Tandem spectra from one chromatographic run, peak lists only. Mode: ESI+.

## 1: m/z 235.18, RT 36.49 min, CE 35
mz:86.09 | I:100

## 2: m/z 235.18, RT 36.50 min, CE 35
mz:86.09 | I:100

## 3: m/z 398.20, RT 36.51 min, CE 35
mz:241.27 | I:18
mz:276.19 | I:12
mz:307.15 | I:10
mz:325.23 | I:12
mz:329.14 | I:100
mz:330.25 | I:13
mz:342.17 | I:12
mz:363.15 | I:44
mz:380.23 | I:36
mz:381.24 | I:17

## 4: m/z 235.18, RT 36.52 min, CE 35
mz:86.10 | I:100

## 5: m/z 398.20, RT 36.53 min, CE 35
mz:241.11 | I:21
mz:276.18 | I:14
mz:307.16 | I:10
mz:325.23 | I:13
mz:329.14 | I:100
mz:330.26 | I:14
mz:342.16 | I:14
mz:363.20 | I:36
mz:380.25 | I:41
mz:381.31 | I:16

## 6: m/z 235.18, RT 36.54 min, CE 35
mz:86.09 | I:100

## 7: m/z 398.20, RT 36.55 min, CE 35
mz:241.14 | I:21
mz:276.17 | I:14
mz:307.08 | I:12
mz:325.24 | I:14
mz:329.12 | I:100
mz:330.14 | I:14
mz:342.21 | I:13
mz:363.16 | I:42
mz:380.21 | I:42
mz:381.20 | I:14

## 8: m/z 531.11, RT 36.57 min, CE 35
mz:283.10 | I:100

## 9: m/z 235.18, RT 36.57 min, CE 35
mz:86.08 | I:100

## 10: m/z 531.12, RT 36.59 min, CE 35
mz:283.10 | I:100

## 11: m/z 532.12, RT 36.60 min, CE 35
mz:283.09 | I:59
mz:284.07 | I:100

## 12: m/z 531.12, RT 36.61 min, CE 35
mz:283.11 | I:100

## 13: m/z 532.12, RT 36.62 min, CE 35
mz:283.16 | I:65
mz:284.13 | I:100

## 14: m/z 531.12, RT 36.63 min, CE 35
mz:283.08 | I:100

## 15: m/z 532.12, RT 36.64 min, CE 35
mz:283.08 | I:59
mz:284.08 | I:100

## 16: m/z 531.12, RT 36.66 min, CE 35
mz:283.11 | I:100

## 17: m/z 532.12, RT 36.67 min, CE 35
mz:283.08 | I:59
mz:284.07 | I:100

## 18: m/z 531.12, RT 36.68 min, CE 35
mz:283.08 | I:100

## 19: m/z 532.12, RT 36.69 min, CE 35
mz:283.16 | I:68
mz:284.10 | I:100

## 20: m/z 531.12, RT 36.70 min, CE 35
mz:283.12 | I:100

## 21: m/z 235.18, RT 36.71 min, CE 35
mz:86.09 | I:100

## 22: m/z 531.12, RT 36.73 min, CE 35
mz:283.11 | I:100
mz:487.31 | I:2

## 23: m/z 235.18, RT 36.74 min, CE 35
mz:86.08 | I:100

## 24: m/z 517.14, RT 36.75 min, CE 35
mz:269.10 | I:100

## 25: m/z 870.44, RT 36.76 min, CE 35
mz:421.32 | I:27
mz:439.38 | I:82
mz:475.34 | I:42
mz:493.32 | I:35
mz:583.36 | I:19
mz:637.31 | I:31
mz:655.14 | I:67
mz:825.33 | I:100
mz:826.33 | I:64
mz:852.22 | I:26

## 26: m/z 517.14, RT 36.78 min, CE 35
mz:269.10 | I:100

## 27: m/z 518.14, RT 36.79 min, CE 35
mz:269.15 | I:64
mz:270.11 | I:100

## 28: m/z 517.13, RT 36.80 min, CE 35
mz:269.15 | I:100

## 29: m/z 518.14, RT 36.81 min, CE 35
mz:269.14 | I:60
mz:270.13 | I:100

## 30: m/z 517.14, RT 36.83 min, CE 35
mz:269.13 | I:100

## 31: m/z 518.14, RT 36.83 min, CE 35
mz:269.16 | I:66
mz:270.14 | I:100

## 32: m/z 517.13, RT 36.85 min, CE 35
mz:269.10 | I:100

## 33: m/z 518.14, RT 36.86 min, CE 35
mz:269.16 | I:65
mz:270.14 | I:100

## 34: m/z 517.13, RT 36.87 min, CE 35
mz:269.13 | I:100

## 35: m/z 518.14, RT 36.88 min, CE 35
mz:269.14 | I:66
mz:270.13 | I:100

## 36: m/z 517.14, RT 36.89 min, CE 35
mz:269.11 | I:100

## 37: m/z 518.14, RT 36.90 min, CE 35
mz:269.15 | I:65
mz:270.13 | I:100

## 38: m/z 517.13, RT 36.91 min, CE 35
mz:269.14 | I:100

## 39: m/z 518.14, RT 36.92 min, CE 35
mz:269.13 | I:60
mz:270.12 | I:100

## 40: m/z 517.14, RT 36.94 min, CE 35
mz:269.12 | I:100

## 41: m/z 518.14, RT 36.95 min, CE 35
mz:269.17 | I:69
mz:270.12 | I:100

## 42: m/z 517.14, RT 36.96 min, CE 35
mz:269.14 | I:100

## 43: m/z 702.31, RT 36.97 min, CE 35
mz:357.11 | I:33
mz:359.22 | I:8
mz:413.19 | I:35
mz:415.15 | I:17
mz:505.25 | I:10
mz:517.25 | I:27
mz:573.15 | I:100
mz:613.30 | I:23
mz:646.18 | I:5
mz:684.26 | I:5

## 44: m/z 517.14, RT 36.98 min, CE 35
mz:269.10 | I:100

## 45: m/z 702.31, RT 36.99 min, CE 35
mz:339.20 | I:5
mz:357.20 | I:31
mz:359.24 | I:7
mz:380.24 | I:5
mz:413.14 | I:37
mz:415.18 | I:15
mz:505.22 | I:9
mz:517.23 | I:24
mz:573.16 | I:100
mz:613.28 | I:22

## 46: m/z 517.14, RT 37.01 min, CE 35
mz:269.08 | I:100

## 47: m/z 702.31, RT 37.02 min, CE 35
mz:339.16 | I:5
mz:357.20 | I:28
mz:359.14 | I:8
mz:413.13 | I:35
mz:415.22 | I:13
mz:505.32 | I:9
mz:517.27 | I:21
mz:573.16 | I:100
mz:613.31 | I:23
mz:634.16 | I:5

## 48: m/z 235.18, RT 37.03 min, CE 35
mz:86.08 | I:100

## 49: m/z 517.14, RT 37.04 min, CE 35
mz:269.13 | I:100

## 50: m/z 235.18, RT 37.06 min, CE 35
mz:86.09 | I:100

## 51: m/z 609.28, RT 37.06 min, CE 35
mz:195.02 | I:14
mz:236.12 | I:7
mz:365.23 | I:13
mz:368.20 | I:12
mz:397.23 | I:100
mz:434.25 | I:3
mz:436.16 | I:14
mz:448.21 | I:93
mz:577.26 | I:26
mz:591.25 | I:6

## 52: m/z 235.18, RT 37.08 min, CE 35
mz:86.09 | I:100

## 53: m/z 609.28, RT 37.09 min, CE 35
mz:195.07 | I:13
mz:236.13 | I:8
mz:365.27 | I:12
mz:368.21 | I:11
mz:397.23 | I:98
mz:436.22 | I:14
mz:448.21 | I:100
mz:577.33 | I:27
mz:591.34 | I:5
mz:592.24 | I:3

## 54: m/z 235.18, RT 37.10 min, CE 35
mz:86.18 | I:100

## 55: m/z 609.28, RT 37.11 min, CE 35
mz:195.10 | I:14
mz:236.21 | I:7
mz:365.21 | I:15
mz:368.26 | I:11
mz:397.24 | I:100
mz:436.16 | I:14
mz:448.21 | I:96
mz:577.26 | I:27
mz:591.34 | I:6
mz:592.28 | I:4

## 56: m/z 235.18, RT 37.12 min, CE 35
mz:86.09 | I:100

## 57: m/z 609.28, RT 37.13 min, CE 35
mz:195.13 | I:12
mz:236.20 | I:8
mz:365.22 | I:15
mz:368.27 | I:9
mz:397.21 | I:100
mz:436.17 | I:12
mz:448.23 | I:95
mz:565.31 | I:3
mz:577.30 | I:22
mz:591.29 | I:6

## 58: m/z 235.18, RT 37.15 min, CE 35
mz:86.10 | I:100

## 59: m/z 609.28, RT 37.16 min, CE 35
mz:195.14 | I:14
mz:236.17 | I:7
mz:365.20 | I:14
mz:368.21 | I:10
mz:397.26 | I:99
mz:434.17 | I:3
mz:436.15 | I:15
mz:448.24 | I:100
mz:577.37 | I:25
mz:591.31 | I:5

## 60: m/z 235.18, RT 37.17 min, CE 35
mz:86.10 | I:100

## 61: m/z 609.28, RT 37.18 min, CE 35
mz:195.06 | I:15
mz:236.22 | I:7
mz:365.22 | I:13
mz:368.19 | I:13
mz:397.21 | I:95
mz:434.25 | I:3
mz:436.15 | I:13
mz:448.20 | I:100
mz:577.26 | I:25
mz:591.26 | I:4

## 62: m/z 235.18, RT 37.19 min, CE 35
mz:86.08 | I:100

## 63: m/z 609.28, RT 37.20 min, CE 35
mz:195.10 | I:15
mz:236.26 | I:8
mz:365.24 | I:14
mz:368.20 | I:11
mz:397.25 | I:100
mz:436.19 | I:12
mz:448.23 | I:100
mz:565.41 | I:3
mz:577.29 | I:26
mz:591.25 | I:5

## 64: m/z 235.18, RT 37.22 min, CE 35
mz:86.08 | I:100

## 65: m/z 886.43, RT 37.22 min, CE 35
mz:509.28 | I:14
mz:593.38 | I:10
mz:637.23 | I:16
mz:724.23 | I:11
mz:797.31 | I:35
mz:798.33 | I:26
mz:841.28 | I:100
mz:842.40 | I:77
mz:867.31 | I:13
mz:868.50 | I:14

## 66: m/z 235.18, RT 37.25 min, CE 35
mz:86.08 | I:100

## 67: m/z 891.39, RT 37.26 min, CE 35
mz:547.27 | I:32
mz:647.31 | I:19
mz:689.27 | I:66
mz:758.34 | I:32
mz:773.35 | I:100
mz:789.36 | I:36
mz:829.37 | I:25
mz:831.36 | I:21
mz:857.38 | I:33
mz:873.27 | I:20

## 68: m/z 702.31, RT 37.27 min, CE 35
mz:357.16 | I:24
mz:359.20 | I:6
mz:380.27 | I:5
mz:413.15 | I:47
mz:415.14 | I:19
mz:517.15 | I:10
mz:573.16 | I:100
mz:613.27 | I:22
mz:646.14 | I:6
mz:684.33 | I:5

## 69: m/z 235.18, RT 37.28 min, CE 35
mz:86.08 | I:100

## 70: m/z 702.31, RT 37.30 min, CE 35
mz:357.21 | I:25
mz:359.11 | I:7
mz:380.26 | I:5
mz:413.10 | I:48
mz:415.13 | I:18
mz:517.23 | I:11
mz:573.16 | I:100
mz:613.26 | I:23
mz:646.25 | I:7
mz:684.27 | I:5

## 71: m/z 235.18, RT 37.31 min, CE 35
mz:86.07 | I:100

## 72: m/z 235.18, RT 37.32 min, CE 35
mz:86.09 | I:100

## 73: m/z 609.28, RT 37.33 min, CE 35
mz:174.22 | I:3
mz:195.14 | I:13
mz:236.25 | I:8
mz:365.25 | I:13
mz:368.21 | I:10
mz:397.23 | I:99
mz:436.26 | I:14
mz:448.22 | I:100
mz:577.25 | I:26
mz:591.33 | I:4

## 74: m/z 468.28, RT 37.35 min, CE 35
mz:344.28 | I:3
mz:399.18 | I:100
mz:400.22 | I:30

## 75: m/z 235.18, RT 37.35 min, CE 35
mz:86.10 | I:100

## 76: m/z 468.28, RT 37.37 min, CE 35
mz:344.28 | I:3
mz:399.17 | I:100
mz:400.20 | I:29

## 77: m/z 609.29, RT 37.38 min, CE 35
mz:195.16 | I:13
mz:236.18 | I:7
mz:365.25 | I:13
mz:368.30 | I:11
mz:397.22 | I:100
mz:434.24 | I:4
mz:436.15 | I:13
mz:448.24 | I:99
mz:577.27 | I:26
mz:591.35 | I:4

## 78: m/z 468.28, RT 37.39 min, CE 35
mz:344.30 | I:3
mz:399.20 | I:100
mz:400.29 | I:30

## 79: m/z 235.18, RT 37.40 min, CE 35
mz:86.11 | I:100

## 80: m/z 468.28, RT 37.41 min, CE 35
mz:344.27 | I:3
mz:399.21 | I:100
mz:400.22 | I:30

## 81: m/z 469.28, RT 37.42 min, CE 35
mz:345.16 | I:2
mz:399.21 | I:24
mz:400.22 | I:100
mz:401.23 | I:26

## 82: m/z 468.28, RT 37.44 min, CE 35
mz:344.24 | I:3
mz:399.20 | I:100
mz:400.30 | I:30

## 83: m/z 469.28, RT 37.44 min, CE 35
mz:344.17 | I:2
mz:345.24 | I:2
mz:399.23 | I:24
mz:400.21 | I:100
mz:401.24 | I:27

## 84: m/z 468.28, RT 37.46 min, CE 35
mz:344.17 | I:3
mz:399.20 | I:100
mz:400.21 | I:27

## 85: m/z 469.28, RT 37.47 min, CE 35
mz:345.30 | I:2
mz:399.20 | I:22
mz:400.21 | I:100
mz:401.19 | I:27
mz:451.30 | I:2

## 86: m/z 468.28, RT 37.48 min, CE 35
mz:344.25 | I:4
mz:399.20 | I:100
mz:400.30 | I:30

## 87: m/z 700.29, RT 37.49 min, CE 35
mz:337.21 | I:4
mz:355.20 | I:15
mz:379.21 | I:8
mz:411.06 | I:16
mz:515.16 | I:27
mz:554.11 | I:22
mz:571.13 | I:100
mz:611.20 | I:7
mz:644.17 | I:8
mz:682.22 | I:4

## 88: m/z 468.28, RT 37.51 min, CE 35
mz:344.25 | I:3
mz:399.19 | I:100
mz:400.21 | I:29

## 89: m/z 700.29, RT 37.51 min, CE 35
mz:337.24 | I:4
mz:355.14 | I:16
mz:379.22 | I:8
mz:411.07 | I:16
mz:515.18 | I:27
mz:554.11 | I:23
mz:571.15 | I:100
mz:611.21 | I:7
mz:644.18 | I:7
mz:682.25 | I:4

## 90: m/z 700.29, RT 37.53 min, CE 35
mz:355.10 | I:15
mz:379.20 | I:8
mz:411.07 | I:16
mz:503.26 | I:4
mz:515.18 | I:27
mz:554.11 | I:23
mz:571.13 | I:100
mz:611.21 | I:7
mz:644.15 | I:8
mz:682.38 | I:4

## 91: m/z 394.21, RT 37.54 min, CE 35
mz:127.09 | I:6
mz:145.03 | I:3
mz:231.04 | I:26
mz:237.21 | I:2
mz:248.90 | I:100
mz:266.15 | I:3
mz:323.08 | I:2
mz:341.04 | I:9
mz:359.04 | I:7

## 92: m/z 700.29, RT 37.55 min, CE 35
mz:337.23 | I:4
mz:355.11 | I:15
mz:379.21 | I:8
mz:411.07 | I:17
mz:515.19 | I:28
mz:554.13 | I:22
mz:571.11 | I:100
mz:611.22 | I:8
mz:644.25 | I:7
mz:682.23 | I:4

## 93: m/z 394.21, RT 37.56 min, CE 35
mz:127.06 | I:7
mz:145.12 | I:3
mz:230.93 | I:26
mz:248.90 | I:100
mz:266.36 | I:3
mz:323.11 | I:3
mz:341.03 | I:9
mz:359.16 | I:7

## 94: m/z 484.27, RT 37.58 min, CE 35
mz:398.17 | I:100
mz:415.24 | I:3

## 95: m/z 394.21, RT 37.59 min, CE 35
mz:127.09 | I:5
mz:145.06 | I:3
mz:230.92 | I:25
mz:248.97 | I:100
mz:323.16 | I:3
mz:341.13 | I:9
mz:358.96 | I:7

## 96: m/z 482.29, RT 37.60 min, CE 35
mz:413.22 | I:100
mz:414.23 | I:21

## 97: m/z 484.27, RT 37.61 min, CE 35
mz:398.19 | I:100
mz:414.26 | I:7
mz:415.24 | I:12

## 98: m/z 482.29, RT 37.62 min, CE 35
mz:413.19 | I:100
mz:414.23 | I:20

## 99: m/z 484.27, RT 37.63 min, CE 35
mz:398.25 | I:100
mz:413.24 | I:3
mz:414.22 | I:14
mz:415.21 | I:22
mz:416.30 | I:4

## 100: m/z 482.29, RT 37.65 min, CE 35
mz:413.24 | I:100
mz:414.23 | I:21

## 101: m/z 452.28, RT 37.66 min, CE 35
mz:328.26 | I:14
mz:382.34 | I:3
mz:384.15 | I:100
mz:396.23 | I:4

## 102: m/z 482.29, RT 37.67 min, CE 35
mz:413.20 | I:100
mz:414.21 | I:22

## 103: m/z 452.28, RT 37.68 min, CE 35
mz:327.43 | I:2
mz:328.19 | I:15
mz:382.26 | I:3
mz:383.19 | I:6
mz:384.22 | I:100
mz:396.28 | I:4

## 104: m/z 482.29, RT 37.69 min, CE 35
mz:413.22 | I:100
mz:414.32 | I:22

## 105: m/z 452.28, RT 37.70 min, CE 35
mz:328.09 | I:19
mz:382.36 | I:3
mz:383.42 | I:9
mz:384.24 | I:100
mz:396.19 | I:4

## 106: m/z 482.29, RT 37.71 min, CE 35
mz:413.22 | I:100
mz:414.24 | I:22

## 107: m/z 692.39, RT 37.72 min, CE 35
mz:267.23 | I:11
mz:441.27 | I:12
mz:459.39 | I:100
mz:477.31 | I:92
mz:495.32 | I:42
mz:585.28 | I:12
mz:603.37 | I:22
mz:621.17 | I:35
mz:639.24 | I:60
mz:648.22 | I:8

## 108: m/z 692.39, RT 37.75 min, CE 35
mz:211.36 | I:29
mz:459.32 | I:100
mz:566.28 | I:40
mz:603.33 | I:31
mz:621.15 | I:46
mz:635.29 | I:39
mz:638.97 | I:67
mz:648.35 | I:34
mz:665.36 | I:38
mz:674.32 | I:40

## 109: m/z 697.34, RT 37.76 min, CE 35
mz:469.22 | I:100

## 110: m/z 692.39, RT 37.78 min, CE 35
mz:408.36 | I:44
mz:459.40 | I:100
mz:477.44 | I:81
mz:495.22 | I:62
mz:621.42 | I:31
mz:635.17 | I:36
mz:639.33 | I:60
mz:648.28 | I:48
mz:656.64 | I:32
mz:674.32 | I:65

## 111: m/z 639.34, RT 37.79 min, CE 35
mz:211.05 | I:65
mz:267.21 | I:24
mz:285.09 | I:21
mz:411.19 | I:21
mz:459.32 | I:27
mz:477.25 | I:23
mz:495.26 | I:59
mz:585.34 | I:30
mz:603.34 | I:44
mz:621.33 | I:100

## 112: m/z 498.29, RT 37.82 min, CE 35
mz:412.23 | I:100

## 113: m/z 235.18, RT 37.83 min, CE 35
mz:86.08 | I:100

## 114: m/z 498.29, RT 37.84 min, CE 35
mz:412.19 | I:100

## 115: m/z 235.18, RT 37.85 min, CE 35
mz:86.11 | I:100

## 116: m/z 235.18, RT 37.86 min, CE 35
mz:86.09 | I:100

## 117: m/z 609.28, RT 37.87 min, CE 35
mz:195.18 | I:14
mz:236.20 | I:8
mz:365.21 | I:14
mz:368.27 | I:11
mz:397.26 | I:100
mz:434.24 | I:4
mz:436.27 | I:13
mz:448.25 | I:98
mz:577.29 | I:26
mz:591.28 | I:3

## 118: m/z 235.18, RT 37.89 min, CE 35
mz:86.09 | I:100

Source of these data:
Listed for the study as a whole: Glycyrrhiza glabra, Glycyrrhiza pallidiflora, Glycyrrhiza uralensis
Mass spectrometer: LTQ-FT (Thermo Fisher Scientific)
Run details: isolate: KDRI2022_SE34_GU0001; tissue: leaf; organism: Glycyrrhiza uralensis
Project: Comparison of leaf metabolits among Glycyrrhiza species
